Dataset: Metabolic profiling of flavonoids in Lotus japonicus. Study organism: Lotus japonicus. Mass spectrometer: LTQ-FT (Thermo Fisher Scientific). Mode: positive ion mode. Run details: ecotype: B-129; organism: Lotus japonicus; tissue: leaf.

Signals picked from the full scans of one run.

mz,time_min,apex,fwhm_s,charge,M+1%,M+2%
1139.6091,44.92,3.6e4,2,-,-,-
1252.6391,44.93,2.4e4,11,1,45,-
235.1804,44.93,1.6e4,7,-,-,-
266.2324,44.96,3.9e4,5,-,-,-
272.1894,44.97,3.7e4,3,-,-,-
378.0349,44.98,6.3e4,5,-,-,-
271.1878,44.98,2.8e4,8,-,-,-
562.3336,44.98,2.2e4,57,2,38,-
540.9448,44.98,4.3e4,2,-,-,-
727.2076,44.99,2.0e4,8,-,-,-
235.1804,44.99,1.6e4,7,-,-,-
726.2964,45.02,2.0e4,13,1,44,-
378.0348,45.05,6.1e4,4,-,-,-
550.8482,45.05,2.0e4,63,-,-,-
888.4427,45.09,2.8e4,11,-,-,-
376.0379,45.12,6.7e4,11,-,-,-
378.0350,45.13,6.9e4,17,-,-,-
1101.6550,45.13,2.3e4,11,-,-,-
380.0320,45.13,2.1e4,16,-,-,-
889.4455,45.13,1.7e4,8,-,-,-
1140.6100,45.14,2.4e4,3,-,-,-
266.2325,45.18,3.6e4,18,-,-,-
1139.6050,45.19,2.9e4,6,-,-,-
271.1877,45.21,2.8e4,4,-,-,-
562.8429,45.21,1.8e4,20,-,-,-
380.0320,45.22,5.2e4,7,-,-,-
1128.3905,45.27,1.9e4,29,-,-,-
379.0367,45.39,2.6e4,5,-,-,-
378.0348,45.41,6.2e4,4,-,-,-
266.2324,45.43,3.4e4,6,-,-,-
550.8482,45.43,2.1e4,30,-,-,-
304.6400,45.43,1.7e4,6,-,-,-
408.2227,45.45,7.1e4,13,-,-,-
271.1878,45.45,2.6e4,8,-,-,-
413.1780,45.45,2.5e4,13,-,-,-
380.0321,45.46,2.3e4,43,-,-,-
409.2260,45.48,1.7e4,11,-,-,-
249.2058,45.52,3.8e4,5,-,-,-
786.4112,45.54,1.8e4,9,-,-,-
378.0349,45.56,6.1e4,8,1,20,-
1109.6616,45.56,1.7e4,4,-,-,-
378.0349,45.65,7.4e4,6,-,-,-
376.0379,45.68,7.3e4,36,-,-,-
1251.5994,45.68,5.7e4,15,-,-,-
266.2324,45.68,3.6e4,8,-,-,-
848.3904,45.68,2.8e4,13,-,-,-
304.6405,45.68,1.6e4,10,-,-,-
1252.6028,45.71,3.8e4,17,1,48,-
378.0350,45.73,6.6e4,11,-,-,-
496.2387,45.73,2.3e4,10,1,18,-
235.1804,45.74,1.8e4,5,-,-,-
559.3619,45.74,1.6e4,106,-,-,-
266.2324,45.77,3.1e4,7,-,-,-
609.2662,45.77,1.9e4,4,-,-,-
540.6142,45.80,5.4e4,3,-,-,-
812.9902,45.83,1.8e4,72,-,-,-
271.1878,45.85,2.7e4,8,-,-,-
771.4006,45.85,2.5e4,13,1,46,-
562.8425,45.85,1.7e4,8,-,-,-
249.2059,45.87,4.1e4,20,1,14,-
1126.6375,45.88,3.6e4,5,-,-,-
1140.6054,45.88,3.0e4,4,-,-,-
609.2683,45.88,2.0e4,11,-,-,-
266.2324,45.90,3.6e4,6,-,-,-
249.2059,45.93,3.8e4,8,-,-,-
550.8474,45.93,2.0e4,6,-,-,-
394.2433,45.96,1.6e4,12,-,-,-
266.2324,45.98,3.4e4,4,-,-,-
271.1878,45.98,2.5e4,5,-,-,-
374.5573,45.99,1.6e4,121,-,-,-
830.2874,46.01,1.7e4,8,-,-,-
1141.6572,46.02,2.4e4,99,-,-,-
562.8427,46.03,1.7e4,39,-,-,-
378.0350,46.07,6.4e4,19,-,-,-
235.1803,46.07,1.6e4,8,-,-,-
271.1878,46.09,3.3e4,8,-,-,-
897.2804,46.12,2.5e4,10,1,49,-
609.2680,46.12,2.0e4,7,-,-,-
932.3182,46.12,1.8e4,12,1,56,-
266.2324,46.17,3.5e4,12,-,-,-
304.6405,46.17,1.6e4,26,-,-,-
249.2059,46.23,3.7e4,16,-,-,-
271.1878,46.23,2.7e4,6,-,-,-
376.0379,46.32,6.9e4,25,-,-,-
810.3926,46.32,1.7e4,49,1,39,-
570.3317,46.33,1.7e4,4,-,-,-
1140.6536,46.35,9.0e4,16,-,-,-
381.0322,46.35,1.9e4,3,-,-,-
266.2324,46.35,4.3e4,9,-,-,-
249.2058,46.40,3.9e4,5,-,-,-
550.8483,46.43,2.0e4,36,-,-,-
266.2324,46.46,3.6e4,5,-,-,-
610.2668,46.47,5.0e4,3,-,-,-
380.0314,46.49,5.3e4,3,-,-,-
378.0350,46.50,6.8e4,19,-,-,-
1140.8161,46.50,3.8e4,5,-,-,-
811.4177,46.51,6.2e4,643,-,-,-
771.4003,46.53,1.9e4,14,-,-,-
1139.6057,46.54,5.2e4,4,-,-,-
814.9872,46.54,4.3e4,218,1,45,-
652.3055,46.55,2.1e4,11,-,-,-
1139.6502,46.56,7.2e4,311,-,-,-
751.3745,46.57,1.9e4,8,-,-,-
818.9816,46.59,2.5e4,240,-,-,-
249.2059,46.60,3.9e4,13,-,-,-
651.3022,46.64,4.4e4,12,-,-,-
867.4044,46.64,3.9e4,12,-,-,-
1105.5785,46.64,2.0e4,14,-,-,-
559.3618,46.64,1.6e4,76,-,-,-
1139.6040,46.64,4.2e4,6,-,-,-
786.4116,46.65,2.4e4,12,1,45,-
866.4012,46.67,7.5e4,13,-,-,-
271.1878,46.67,2.6e4,9,-,-,-
471.2197,46.67,1.8e4,13,-,-,-
378.0348,46.68,6.5e4,3,-,-,-
466.2646,46.68,1.7e4,11,-,-,-
266.2324,46.70,3.8e4,13,-,-,-
562.8425,46.71,1.6e4,18,-,-,-
811.4025,46.75,2.0e4,4,-,-,-
249.2059,46.76,4.0e4,9,1,12,-
271.1877,46.76,2.5e4,4,-,-,-
540.6121,46.78,2.2e4,12,-,-,-
1478.2553,46.79,2.3e4,6,-,-,-
304.6406,46.79,1.6e4,28,-,-,-
1139.6076,46.80,5.9e4,4,-,-,-
1478.4530,46.80,3.5e4,6,-,-,-
266.2324,46.82,3.6e4,10,-,-,-
380.0320,46.82,2.6e4,25,-,-,-
550.8483,46.82,2.0e4,39,-,-,-
1142.6485,46.83,2.5e4,5,-,-,-
570.3239,46.83,2.4e4,7,-,-,-
271.1878,46.84,2.6e4,8,-,-,-
1232.0472,46.86,2.3e4,8,-,-,-
1478.0557,46.87,2.0e4,13,-,-,-
378.0350,46.89,6.7e4,25,-,-,-
816.9845,46.89,4.1e4,241,-,-,-
249.2058,46.90,3.6e4,7,-,-,-
266.2324,46.93,3.9e4,8,-,-,-
1128.3908,46.93,3.3e4,23,1,58,-
377.0403,46.94,3.7e4,3,-,-,-
271.1878,46.98,2.9e4,8,-,-,-
376.0379,47.00,7.3e4,33,-,-,-
817.9880,47.00,1.7e4,18,-,-,-
1127.6838,47.01,2.2e4,3,-,-,-
1184.4210,47.02,3.8e4,5,-,-,-
380.0318,47.03,2.1e4,8,-,-,-
266.2324,47.06,3.3e4,9,-,-,-
271.1878,47.09,2.8e4,5,-,-,-
379.0365,47.10,3.7e4,3,-,-,-
1102.6587,47.14,1.6e4,6,-,-,-
1140.6201,47.18,5.3e4,4,-,-,-
380.0327,47.21,6.4e4,3,-,-,-
249.2059,47.22,4.0e4,24,-,-,-
271.1877,47.22,2.8e4,4,-,-,-
550.8481,47.22,1.8e4,16,-,-,-
864.3858,47.26,2.0e4,13,1,46,-
272.1917,47.27,3.8e4,3,-,-,-
378.0349,47.28,6.6e4,8,-,-,-
1101.6550,47.28,2.3e4,7,-,-,-
271.1877,47.31,2.9e4,7,-,-,-
379.0391,47.33,4.0e4,3,-,-,-
266.2324,47.34,3.6e4,33,1,13,-
1119.6779,47.38,4.8e4,5,-,-,-
378.0349,47.40,7.1e4,6,-,-,-
562.8429,47.42,1.9e4,39,-,-,-
866.4013,47.44,2.6e4,13,1,52,-
1126.6519,47.44,4.0e4,4,-,-,-
550.8478,47.45,1.9e4,11,-,-,-
378.0348,47.47,5.8e4,6,-,-,-
271.1878,47.47,2.4e4,6,-,-,-
771.4003,47.48,4.5e4,13,-,-,-
249.2058,47.48,3.8e4,6,-,-,-
772.4035,47.53,1.9e4,12,-,-,-
562.8427,47.54,1.7e4,11,-,-,-
207.1613,47.60,1.1e5,4,-,-,-
249.2059,47.61,3.4e4,7,1,21,-
377.0436,47.62,7.5e4,3,-,-,-
814.9695,47.62,1.6e4,4,-,-,-
1101.6547,47.64,2.3e4,8,-,-,-
550.8484,47.64,1.9e4,13,-,-,-
378.0349,47.70,7.2e4,16,-,-,-
562.3338,47.70,2.2e4,73,-,-,-
1283.1722,47.70,1.7e4,5,-,-,-
271.1878,47.75,2.8e4,4,-,-,-
249.2059,47.78,4.3e4,11,-,-,-
810.3918,47.79,7.9e4,3,-,-,-
271.1877,47.81,2.9e4,4,-,-,-
550.8465,47.81,2.0e4,4,-,-,-
207.1612,47.82,9.0e4,3,-,-,-
1139.6109,47.84,5.3e4,4,-,-,-
266.2324,47.86,3.5e4,5,-,-,-
550.8465,47.86,1.8e4,4,-,-,-
1126.6436,47.87,5.1e4,4,-,-,-
816.9613,47.87,2.1e4,2,-,-,-
376.0380,47.89,7.5e4,45,-,-,-
266.2324,47.90,3.8e4,7,1,20,-
249.2058,47.92,3.9e4,6,-,-,-
271.1877,47.92,2.6e4,4,-,-,-
584.2546,47.94,1.6e4,10,-,-,-
379.0362,47.95,3.4e4,2,-,-,-
